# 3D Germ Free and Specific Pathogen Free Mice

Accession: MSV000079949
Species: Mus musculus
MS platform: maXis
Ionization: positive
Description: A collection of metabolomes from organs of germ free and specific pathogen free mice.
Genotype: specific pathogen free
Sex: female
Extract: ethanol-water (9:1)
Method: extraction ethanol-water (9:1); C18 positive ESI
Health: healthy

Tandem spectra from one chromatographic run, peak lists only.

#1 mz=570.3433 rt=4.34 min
{184.0767 / 999; 452.2415 / 227; 552.3420 / 188; 193.0406 / 172; 125.0033 / 170; 357.2032 / 161; 237.1302 / 154; 131.0059 / 152; 151.1201 / 147; 294.2066 / 147}

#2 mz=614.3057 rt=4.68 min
{184.0777 / 999; 582.3262 / 299; 378.0797 / 196; 165.7986 / 184; 265.1519 / 170; 182.0657 / 166; 190.9664 / 163; 306.0346 / 161; 125.0098 / 159; 86.1070 / 152}

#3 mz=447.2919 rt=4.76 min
{447.2887 / 999; 141.0269 / 184; 135.0874 / 145; 257.0675 / 142; 170.9960 / 140; 84.9754 / 138; 267.1593 / 138; 201.9792 / 136; 258.9385 / 136; 344.8352 / 136}

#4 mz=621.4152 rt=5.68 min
{621.4186 / 999; 184.0804 / 179; 439.1585 / 155; 359.2499 / 140; 183.8888 / 129; 499.1078 / 129; 575.9119 / 129; 269.1027 / 127; 309.1377 / 125; 368.2348 / 121}

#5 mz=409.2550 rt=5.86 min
{409.2554 / 999; 142.9762 / 156; 177.0901 / 134; 134.9795 / 128; 149.0217 / 124; 253.1466 / 119; 389.1326 / 119; 123.0552 / 117; 266.2893 / 115; 149.1254 / 111}

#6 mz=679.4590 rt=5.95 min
{679.4571 / 999; 184.0728 / 314; 676.3718 / 204; 228.1412 / 179; 424.0114 / 177; 637.2055 / 159; 353.3626 / 146; 439.0666 / 146; 270.9513 / 143; 387.1588 / 139}

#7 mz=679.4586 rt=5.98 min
{679.4596 / 999; 120.0893 / 148; 243.0249 / 133; 297.1115 / 131; 409.2533 / 126; 445.0345 / 126; 586.0882 / 124; 184.0806 / 120; 575.1340 / 118; 458.2313 / 117}

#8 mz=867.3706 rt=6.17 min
{453.1657 / 999; 454.1638 / 281; 437.1905 / 189; 184.0780 / 162; 457.2622 / 128; 455.1686 / 117; 612.0929 / 103; 154.1702 / 96; 438.1958 / 95; 429.9798 / 92}

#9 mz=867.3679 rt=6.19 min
{453.1677 / 999; 454.1681 / 394; 455.1635 / 226; 437.1882 / 117; 184.0748 / 106; 456.1709 / 95; 202.1346 / 83; 184.1044 / 78; 312.1575 / 77; 417.2520 / 76}

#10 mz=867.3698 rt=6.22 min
{453.1673 / 999; 454.1696 / 326; 455.1706 / 142; 437.1917 / 85; 184.0754 / 64; 450.2503 / 51; 455.2153 / 44}

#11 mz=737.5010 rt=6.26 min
{737.5020 / 999; 184.0770 / 243; 563.5803 / 118; 429.2548 / 113; 453.1948 / 113; 184.1019 / 103; 437.2010 / 97; 205.1358 / 95; 387.1825 / 94; 615.0623 / 94}

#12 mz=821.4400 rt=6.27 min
{437.1925 / 999; 438.1982 / 415; 407.2407 / 372; 184.0787 / 229; 433.2551 / 213; 408.2407 / 194; 439.1953 / 188; 354.2415 / 159; 459.2726 / 132; 124.0650 / 130}

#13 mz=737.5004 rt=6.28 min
{737.4970 / 999; 357.1314 / 140; 425.2182 / 124; 282.2836 / 118; 400.2329 / 116; 380.2278 / 108; 426.3680 / 106; 407.2654 / 103; 289.0296 / 102; 426.7662 / 102}

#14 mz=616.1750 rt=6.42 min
{616.1746 / 999; 557.1645 / 360; 614.1693 / 99; 558.1669 / 89; 184.0739 / 65; 123.0618 / 62; 303.1968 / 62; 454.6852 / 59; 556.9457 / 56; 216.9304 / 47}

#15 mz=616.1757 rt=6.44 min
{616.1743 / 999; 557.1634 / 330; 558.1651 / 176; 555.1601 / 103; 337.2719 / 81; 614.1835 / 69; 266.1238 / 67; 602.1596 / 58; 381.1122 / 55; 198.9818 / 53}

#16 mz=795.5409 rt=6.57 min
{795.5437 / 999; 184.0770 / 797; 423.1886 / 196; 290.0781 / 179; 240.0959 / 175; 401.2338 / 170; 337.2838 / 168; 406.2161 / 168; 385.2676 / 151; 458.1458 / 147}

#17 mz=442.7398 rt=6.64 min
{304.1512 / 999; 240.1025 / 821; 184.0738 / 657; 367.1964 / 506; 104.1145 / 479; 167.0449 / 374; 167.1219 / 338; 109.0701 / 310; 89.0015 / 306; 241.1075 / 301}

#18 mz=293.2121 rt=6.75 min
{249.1856 / 999; 293.2104 / 898; 234.1582 / 759; 233.1557 / 561; 219.1440 / 282; 177.1323 / 274; 217.1645 / 234; 121.0700 / 215; 165.1287 / 190; 249.1286 / 162}

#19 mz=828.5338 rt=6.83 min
{518.3185 / 999; 519.3220 / 392; 104.1143 / 260; 459.2449 / 257; 184.0769 / 193; 185.0816 / 96; 117.0949 / 74; 313.2746 / 70; 460.2468 / 68; 105.1175 / 66}

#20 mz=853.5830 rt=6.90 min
{184.0755 / 999; 853.5821 / 652; 544.3463 / 425; 443.3172 / 267; 537.4094 / 237; 361.1400 / 229; 840.4597 / 202; 488.2955 / 172; 528.2540 / 172; 185.0808 / 167}

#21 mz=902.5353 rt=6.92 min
{184.0768 / 999; 900.5258 / 192; 104.1105 / 171; 902.5280 / 152; 185.0804 / 141; 884.5447 / 137; 313.2823 / 105; 882.5067 / 102; 884.5117 / 82; 391.3315 / 71}

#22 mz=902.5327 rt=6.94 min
{184.0770 / 999; 900.5139 / 184; 902.5301 / 152; 848.4937 / 78; 885.5168 / 76; 869.5267 / 69; 156.0266 / 67; 885.6724 / 66; 900.4521 / 66; 884.5182 / 65}

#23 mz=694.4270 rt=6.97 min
{184.0769 / 999; 658.4127 / 146; 185.0782 / 120; 692.4199 / 72; 362.2209 / 58; 86.1051 / 51; 347.2239 / 50; 364.2857 / 50; 225.1188 / 49; 436.1847 / 49}

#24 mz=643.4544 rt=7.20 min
{349.2336 / 999; 317.2091 / 944; 184.0765 / 586; 318.2120 / 271; 319.2206 / 115; 350.2371 / 112; 242.2836 / 90; 199.0746 / 80; 86.1042 / 69; 185.0779 / 64}

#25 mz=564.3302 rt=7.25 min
{184.0770 / 999; 423.3111 / 344; 292.2969 / 177; 242.2856 / 170; 313.2805 / 104; 424.3177 / 89; 355.2823 / 88; 185.0836 / 83; 262.1343 / 83; 364.2611 / 83}

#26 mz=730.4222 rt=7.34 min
{184.0760 / 999; 671.3495 / 399; 547.3582 / 332; 730.4231 / 252; 672.3492 / 241; 185.0828 / 239; 727.4492 / 218; 341.3048 / 216; 349.2334 / 197; 573.3792 / 174}

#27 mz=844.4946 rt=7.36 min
{184.0768 / 999; 546.3482 / 497; 364.2699 / 212; 844.4870 / 191; 185.0805 / 182; 824.4798 / 158; 68.9722 / 155; 313.2757 / 140; 474.7566 / 136; 127.0764 / 134}

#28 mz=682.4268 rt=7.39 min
{184.0772 / 999; 185.0799 / 107; 647.4105 / 72; 646.4030 / 71; 341.3074 / 56; 236.1457 / 50; 330.1779 / 50; 679.4225 / 49; 104.1147 / 47; 542.3781 / 47}

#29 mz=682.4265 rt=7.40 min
{184.0765 / 999; 185.0803 / 125; 125.0047 / 63; 680.4620 / 50; 369.2384 / 46; 524.3620 / 41; 647.4066 / 41}

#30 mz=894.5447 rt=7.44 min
{184.0761 / 999; 380.2420 / 289; 877.5552 / 224; 185.0807 / 168; 876.5351 / 161; 537.3985 / 140; 890.5414 / 140; 856.5425 / 135; 341.3019 / 124; 890.5858 / 122}

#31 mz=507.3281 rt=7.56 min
{507.3291 / 999; 367.3210 / 156; 275.2876 / 130; 461.2586 / 111; 215.0928 / 109; 109.1054 / 104; 403.2972 / 101; 199.0408 / 99; 111.0447 / 96; 204.8909 / 93}

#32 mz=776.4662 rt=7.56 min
{184.0766 / 999; 776.4637 / 151; 197.1021 / 110; 185.0831 / 103; 341.3000 / 97; 740.4482 / 93; 758.4595 / 76; 399.2445 / 67; 757.5136 / 67; 196.0653 / 66}

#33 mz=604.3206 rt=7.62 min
{184.0760 / 999; 561.2767 / 222; 562.2788 / 153; 604.3199 / 152; 463.3019 / 121; 546.3200 / 121; 109.1101 / 119; 443.2502 / 102; 285.2843 / 100; 405.1638 / 96}

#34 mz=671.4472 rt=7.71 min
{347.2192 / 999; 348.2227 / 200; 184.0762 / 120; 349.2684 / 47}

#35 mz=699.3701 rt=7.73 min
{439.3432 / 999; 440.3431 / 568; 184.0778 / 559; 375.2477 / 474; 379.2063 / 227; 647.3923 / 218; 341.2982 / 179; 185.0759 / 160; 86.1040 / 141; 160.8654 / 136}

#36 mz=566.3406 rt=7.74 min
{425.3247 / 999; 426.3288 / 551; 184.0765 / 417; 242.2798 / 284; 341.3006 / 266; 85.0367 / 191; 117.1008 / 184; 218.8374 / 164; 427.3410 / 162; 506.3230 / 146}

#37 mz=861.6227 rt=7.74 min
{537.3921 / 999; 184.0766 / 834; 538.3975 / 500; 539.3972 / 250; 347.2191 / 174; 313.2757 / 109; 538.4509 / 93; 375.0901 / 73; 858.5037 / 73; 425.3312 / 69}

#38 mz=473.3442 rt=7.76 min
{473.3425 / 999; 184.0788 / 117; 302.1336 / 85; 199.0913 / 78; 223.0954 / 78; 165.0956 / 76; 104.1146 / 74; 125.0032 / 74; 460.9290 / 74; 247.9771 / 73}

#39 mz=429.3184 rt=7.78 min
{429.3199 / 999; 184.0764 / 109; 129.0740 / 61; 427.3260 / 42; 290.1060 / 39; 160.9944 / 36; 243.8224 / 36; 327.1332 / 36; 86.1042 / 35; 296.3486 / 35}

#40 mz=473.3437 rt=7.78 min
{473.3413 / 999; 184.0781 / 335; 219.1145 / 140; 95.0973 / 134; 364.2068 / 130; 81.0803 / 128; 125.0026 / 128; 189.1696 / 122; 313.2090 / 120; 392.1939 / 118}

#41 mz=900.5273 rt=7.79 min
{184.0763 / 999; 900.5369 / 130; 187.1161 / 125; 104.1148 / 99; 682.4041 / 97; 882.6957 / 85; 898.5106 / 85; 477.2115 / 84; 635.9679 / 84; 159.0683 / 82}

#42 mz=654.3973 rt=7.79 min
{184.0773 / 999; 341.3060 / 262; 463.3422 / 257; 506.3644 / 184; 342.3157 / 154; 184.0023 / 152; 297.1225 / 152; 187.0862 / 146; 89.0673 / 139; 465.3531 / 139}

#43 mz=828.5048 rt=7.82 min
{184.0761 / 999; 185.0818 / 138; 313.2801 / 131; 670.4813 / 98; 814.5190 / 96; 447.2393 / 89; 537.3916 / 89; 203.1110 / 84; 795.4827 / 83; 810.4706 / 81}

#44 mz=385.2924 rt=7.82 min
{385.2923 / 999; 324.3269 / 264; 325.3300 / 62; 76.0339 / 43; 326.3496 / 39; 121.1052 / 37; 167.0656 / 36; 215.1455 / 36; 106.0851 / 33; 328.0720 / 33}

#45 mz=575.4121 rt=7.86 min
{575.4135 / 999; 382.2233 / 127; 133.0950 / 113; 91.0628 / 96; 519.2967 / 91; 191.0326 / 86; 404.2003 / 86; 317.1719 / 84; 349.2051 / 84; 184.0777 / 83}

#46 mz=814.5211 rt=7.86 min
{184.0771 / 999; 537.3953 / 154; 538.3923 / 130; 185.0782 / 115; 780.5116 / 86; 540.3939 / 80; 431.2382 / 79; 812.4976 / 78; 493.3117 / 75; 161.0396 / 71}

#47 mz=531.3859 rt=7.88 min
{531.3846 / 999; 143.0219 / 318; 347.2202 / 233; 323.2146 / 124; 379.1317 / 119; 251.0886 / 112; 301.2132 / 112; 336.2188 / 111; 169.1090 / 104; 504.3345 / 104}

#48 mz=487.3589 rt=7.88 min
{487.3568 / 999; 155.0103 / 147; 346.2134 / 123; 146.9829 / 110; 196.1125 / 108; 427.2099 / 107; 154.0516 / 102; 117.9649 / 100; 236.1942 / 98; 259.9438 / 98}

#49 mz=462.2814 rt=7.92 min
{462.2805 / 999; 181.1241 / 467; 350.1561 / 427; 208.1342 / 387; 184.0783 / 344; 402.2601 / 284; 93.0786 / 226; 211.1349 / 163; 147.0453 / 156; 221.8562 / 156}

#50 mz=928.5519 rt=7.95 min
{184.0764 / 999; 928.5480 / 200; 741.4493 / 106; 537.3983 / 101; 506.3668 / 99; 912.5554 / 96; 910.5490 / 90; 893.5231 / 89; 229.1301 / 87; 892.5374 / 87}

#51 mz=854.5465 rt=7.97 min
{184.0762 / 999; 339.2856 / 145; 854.5515 / 132; 852.5264 / 103; 838.5479 / 84; 185.1028 / 75; 415.2491 / 66; 463.2797 / 65; 508.3745 / 60; 839.5601 / 56}

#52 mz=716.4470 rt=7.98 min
{184.0766 / 999; 376.2456 / 144; 282.1105 / 112; 185.0834 / 86; 120.0684 / 85; 408.2629 / 79; 716.4476 / 79; 377.2653 / 78; 156.1014 / 74; 360.1549 / 73}

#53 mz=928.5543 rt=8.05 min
{184.0774 / 999; 185.0813 / 134; 894.5352 / 98; 911.5485 / 95; 159.0531 / 87; 102.8591 / 76; 928.5460 / 75; 247.1329 / 74; 291.2446 / 71; 537.3911 / 70}

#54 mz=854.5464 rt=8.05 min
{184.0776 / 999; 854.5466 / 221; 836.5421 / 114; 818.4976 / 89; 840.5249 / 86; 837.5660 / 85; 852.5442 / 82; 820.5553 / 74; 299.1680 / 73; 835.4918 / 73}

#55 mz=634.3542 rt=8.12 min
{184.0762 / 999; 634.3563 / 203; 574.3370 / 111; 95.0603 / 110; 514.3139 / 110; 403.1857 / 108; 337.2077 / 96; 490.3227 / 93; 277.1179 / 91; 266.1435 / 88}

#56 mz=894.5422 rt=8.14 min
{537.3936 / 999; 538.3978 / 419; 184.0749 / 383; 539.3983 / 154; 894.5406 / 142; 185.0781 / 90; 834.4475 / 69; 892.5251 / 67; 379.2220 / 66; 833.4528 / 57}

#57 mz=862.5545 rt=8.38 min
{184.0760 / 999; 537.3948 / 278; 341.3025 / 133; 538.3965 / 114; 862.5519 / 98; 125.0053 / 93; 862.5600 / 91; 253.1559 / 88; 185.0792 / 82; 531.3647 / 73}

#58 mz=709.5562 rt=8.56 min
{353.2672 / 999; 379.2798 / 742; 354.2689 / 237; 380.2860 / 150; 184.0813 / 87; 706.3984 / 69; 381.2894 / 66; 351.2847 / 64; 185.0795 / 50; 284.1071 / 50}

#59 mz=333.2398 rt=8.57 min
{224.1302 / 999; 150.0932 / 172; 147.0838 / 100; 106.0748 / 94; 178.1232 / 93; 119.0902 / 91; 314.2366 / 90; 116.0771 / 89; 135.1228 / 87; 109.0742 / 86}

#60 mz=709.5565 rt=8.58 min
{353.2653 / 999; 379.2800 / 416; 380.2820 / 296; 354.2672 / 186; 184.0792 / 158; 377.3022 / 151; 355.2653 / 134; 379.1435 / 134; 707.3821 / 132; 666.0718 / 127}

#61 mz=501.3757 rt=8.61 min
{501.3752 / 999; 131.0960 / 95; 219.0671 / 73; 223.0599 / 71; 151.0835 / 67; 97.0715 / 66; 136.9869 / 66; 95.0949 / 65; 193.0820 / 64; 183.8646 / 62}

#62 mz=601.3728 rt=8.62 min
{267.1234 / 999; 323.1850 / 962; 415.1724 / 368; 268.1279 / 276; 471.2418 / 234; 107.0576 / 192; 163.1149 / 186; 527.2941 / 171; 149.0637 / 167; 219.1791 / 148}

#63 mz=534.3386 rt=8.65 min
{534.3376 / 999; 422.2161 / 269; 143.0202 / 114; 423.2176 / 97; 115.0301 / 84; 478.2725 / 82; 222.1107 / 53; 532.3851 / 53; 366.1469 / 44; 476.0696 / 43}

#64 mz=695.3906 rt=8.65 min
{695.3911 / 999; 337.1628 / 431; 339.1631 / 339; 693.4398 / 251; 184.0787 / 238; 693.3929 / 234; 109.0826 / 189; 338.1638 / 178; 209.0978 / 171; 485.2432 / 165}

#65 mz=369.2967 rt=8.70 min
{369.2972 / 999; 324.3251 / 244; 325.3313 / 197; 268.2621 / 99; 97.1080 / 82; 367.3466 / 79; 101.0808 / 76; 324.3846 / 74; 109.1096 / 68; 155.0872 / 67}

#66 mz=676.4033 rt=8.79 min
{676.4028 / 999; 416.2503 / 246; 616.3812 / 240; 306.1680 / 202; 249.1139 / 198; 505.3806 / 193; 112.0778 / 180; 260.1655 / 171; 503.3673 / 162; 441.2776 / 151}

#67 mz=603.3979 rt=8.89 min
{603.3972 / 999; 389.2034 / 255; 521.3839 / 243; 390.1881 / 216; 543.3725 / 212; 333.1445 / 207; 184.0739 / 191; 409.2683 / 182; 410.2715 / 159; 239.0963 / 150}

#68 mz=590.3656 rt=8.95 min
{590.3622 / 999; 587.4103 / 443; 280.1525 / 364; 588.4133 / 360; 216.1425 / 275; 174.1304 / 245; 302.1331 / 232; 588.3544 / 219; 309.3126 / 187; 280.1940 / 166}

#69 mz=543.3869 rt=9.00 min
{543.3862 / 999; 274.2766 / 170; 157.1687 / 149; 213.0748 / 147; 80.0616 / 137; 347.1655 / 135; 149.1403 / 129; 193.0851 / 129; 117.0753 / 127; 122.0763 / 125}

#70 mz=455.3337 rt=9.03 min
{455.3350 / 999; 435.2602 / 182; 247.2455 / 159; 416.2666 / 152; 149.1330 / 142; 171.0067 / 140; 307.0410 / 140; 201.0992 / 138; 119.0969 / 135; 271.1743 / 128}

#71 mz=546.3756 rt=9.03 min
{546.3733 / 999; 434.2502 / 294; 276.1617 / 188; 378.2314 / 150; 179.0718 / 119; 435.2571 / 109; 377.1864 / 92; 544.3783 / 92; 225.0745 / 75; 322.1256 / 70}

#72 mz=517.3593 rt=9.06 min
{517.3600 / 999; 248.1295 / 538; 515.3968 / 528; 404.1971 / 389; 214.0943 / 380; 251.1705 / 367; 456.3055 / 361; 220.1366 / 352; 205.0993 / 340; 203.1289 / 313}

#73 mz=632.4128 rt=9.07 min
{632.4122 / 999; 460.2661 / 512; 572.3928 / 280; 630.3989 / 209; 520.2892 / 193; 521.2922 / 109; 573.3959 / 108; 629.4144 / 97; 461.2655 / 90; 174.1298 / 87}

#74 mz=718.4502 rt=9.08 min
{718.4507 / 999; 658.4293 / 240; 715.4479 / 142; 659.4280 / 124; 334.1617 / 94; 546.3082 / 83; 660.4319 / 64; 598.4072 / 60; 250.2289 / 56; 353.1765 / 56}

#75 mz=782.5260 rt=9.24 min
{184.0776 / 999; 309.2663 / 123; 422.3588 / 123; 98.9952 / 115; 381.3124 / 115; 185.1629 / 113; 286.1069 / 107; 321.2624 / 106; 725.5716 / 106; 183.1210 / 103}

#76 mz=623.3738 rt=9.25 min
{623.3733 / 999; 621.3582 / 459; 621.4163 / 329; 421.2525 / 260; 239.0946 / 255; 308.1548 / 188; 381.2939 / 172; 563.3477 / 166; 193.0901 / 164; 207.0618 / 159}

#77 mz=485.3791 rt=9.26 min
{485.3830 / 999; 179.0794 / 138; 226.0711 / 128; 181.0853 / 114; 256.2744 / 114; 119.0706 / 108; 130.0760 / 108; 467.0904 / 106; 460.2333 / 104; 101.8535 / 102}

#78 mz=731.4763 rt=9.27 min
{731.4695 / 999; 184.0768 / 703; 371.1671 / 367; 672.4554 / 305; 381.2990 / 296; 473.3751 / 208; 507.2135 / 185; 372.2275 / 182; 377.3307 / 182; 249.1176 / 179}

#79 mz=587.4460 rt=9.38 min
{587.4481 / 999; 478.2417 / 150; 186.1382 / 138; 323.0075 / 127; 229.0789 / 125; 281.0428 / 123; 184.0744 / 121; 375.1750 / 121; 117.0879 / 119; 245.7938 / 119}

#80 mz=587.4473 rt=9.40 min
{587.4489 / 999; 478.2361 / 115; 283.2627 / 113; 154.1158 / 109; 91.9049 / 105; 284.2980 / 105; 231.9641 / 96; 299.2536 / 91; 584.5419 / 88; 160.9739 / 87}

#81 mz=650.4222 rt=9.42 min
{590.3951 / 999; 650.4201 / 978; 568.4206 / 800; 456.2941 / 429; 647.4394 / 365; 284.1501 / 349; 591.4049 / 310; 569.4166 / 303; 242.1084 / 297; 478.2725 / 270}

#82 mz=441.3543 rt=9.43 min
{441.3536 / 999; 328.1888 / 146; 293.8726 / 140; 345.2454 / 139; 95.0933 / 122; 184.0776 / 118; 349.3685 / 115; 207.1049 / 109; 167.1118 / 107; 438.4922 / 102}

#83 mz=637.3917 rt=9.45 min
{211.0994 / 999; 637.3916 / 651; 635.3750 / 317; 212.1005 / 198; 253.1095 / 165; 334.1558 / 158; 271.1156 / 156; 576.3911 / 150; 209.0851 / 140; 251.0866 / 140}

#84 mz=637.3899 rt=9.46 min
{211.1001 / 999; 635.3755 / 657; 637.3923 / 557; 209.0835 / 291; 223.0983 / 240; 290.1725 / 200; 271.1160 / 167; 575.3583 / 166; 175.1433 / 164; 334.1661 / 162}

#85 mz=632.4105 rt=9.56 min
{632.4118 / 999; 572.3870 / 268; 308.1503 / 206; 293.1728 / 180; 630.3967 / 167; 290.1369 / 152; 266.1442 / 115; 150.1295 / 104; 209.0822 / 99; 245.1365 / 96}

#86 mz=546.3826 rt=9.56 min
{546.3785 / 999; 185.0835 / 465; 543.4183 / 442; 437.2196 / 379; 544.3618 / 281; 139.0808 / 263; 435.2508 / 235; 544.4261 / 213; 434.2520 / 185; 186.0881 / 180}

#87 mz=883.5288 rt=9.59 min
{184.0772 / 999; 883.5282 / 519; 880.5318 / 208; 881.5677 / 177; 544.3652 / 150; 880.5753 / 146; 314.2610 / 144; 505.3573 / 144; 104.1125 / 136; 353.2563 / 136}

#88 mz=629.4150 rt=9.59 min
{568.4229 / 999; 308.1497 / 715; 627.4413 / 556; 414.2428 / 380; 281.1660 / 271; 372.1025 / 265; 572.3769 / 265; 309.1507 / 259; 200.1274 / 255; 177.1191 / 246}

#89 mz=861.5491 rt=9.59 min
{184.0779 / 999; 858.5877 / 310; 527.2984 / 228; 185.0810 / 216; 471.2329 / 201; 415.1736 / 185; 482.3002 / 177; 528.3297 / 177; 677.4551 / 171; 524.3651 / 164}

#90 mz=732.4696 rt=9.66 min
{732.4677 / 999; 184.0749 / 234; 672.4377 / 153; 730.4454 / 120; 307.1671 / 111; 729.5168 / 108; 288.1590 / 104; 324.1825 / 91; 308.1792 / 86; 728.4913 / 74}

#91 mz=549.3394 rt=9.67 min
{549.3387 / 999; 546.3774 / 566; 183.0703 / 493; 437.2104 / 385; 376.1778 / 361; 137.0629 / 349; 489.3207 / 295; 147.0485 / 233; 165.0611 / 233; 317.1710 / 195}

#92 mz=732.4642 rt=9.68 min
{732.4637 / 999; 184.0764 / 130; 306.1753 / 123; 288.1546 / 85; 260.1681 / 74; 324.1813 / 72; 185.0795 / 65; 730.4385 / 63; 673.4464 / 61; 486.2833 / 60}

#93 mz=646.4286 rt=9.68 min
{646.4277 / 999; 644.4154 / 298; 586.4080 / 283; 234.1488 / 215; 262.1423 / 173; 474.2864 / 157; 589.3680 / 146; 256.1316 / 110; 534.3012 / 108; 241.1058 / 105}

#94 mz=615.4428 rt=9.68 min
{615.4420 / 999; 168.0794 / 99; 263.1298 / 95; 147.0815 / 92; 250.2927 / 86; 342.0764 / 85; 612.3785 / 85; 203.0912 / 78; 184.8876 / 71; 408.0861 / 68}

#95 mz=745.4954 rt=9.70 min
{745.4976 / 999; 685.4775 / 636; 663.4932 / 327; 664.4986 / 246; 184.0792 / 239; 686.4770 / 201; 687.4803 / 158; 741.5112 / 158; 124.0916 / 151; 185.1228 / 145}

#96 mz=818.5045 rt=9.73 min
{818.5027 / 999; 184.0774 / 642; 397.1921 / 239; 186.1254 / 213; 392.1938 / 211; 332.2065 / 209; 757.4938 / 209; 333.1819 / 203; 815.5792 / 177; 816.5807 / 167}

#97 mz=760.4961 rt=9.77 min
{760.4914 / 999; 184.0764 / 681; 757.5058 / 389; 758.5084 / 272; 700.4777 / 187; 758.0258 / 185; 560.3995 / 158; 367.1335 / 136; 98.0898 / 133; 758.6124 / 133}

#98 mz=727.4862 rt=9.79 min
{685.4332 / 999; 727.4800 / 778; 686.4354 / 547; 366.1912 / 234; 361.2108 / 194; 725.4747 / 191; 667.4607 / 173; 203.1291 / 144; 560.3849 / 141; 670.4379 / 131}

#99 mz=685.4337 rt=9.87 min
{685.4329 / 999; 364.2666 / 75; 577.4506 / 74; 398.2511 / 61; 294.1892 / 56; 106.0399 / 54; 526.3560 / 53; 637.4738 / 53; 117.0965 / 51; 149.0331 / 51}

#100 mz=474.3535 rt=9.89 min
{474.3535 / 999; 362.2304 / 420; 149.0283 / 130; 363.2271 / 123; 305.1345 / 94; 250.1083 / 83; 361.1896 / 78; 471.3326 / 77; 137.0099 / 75; 155.0711 / 68}
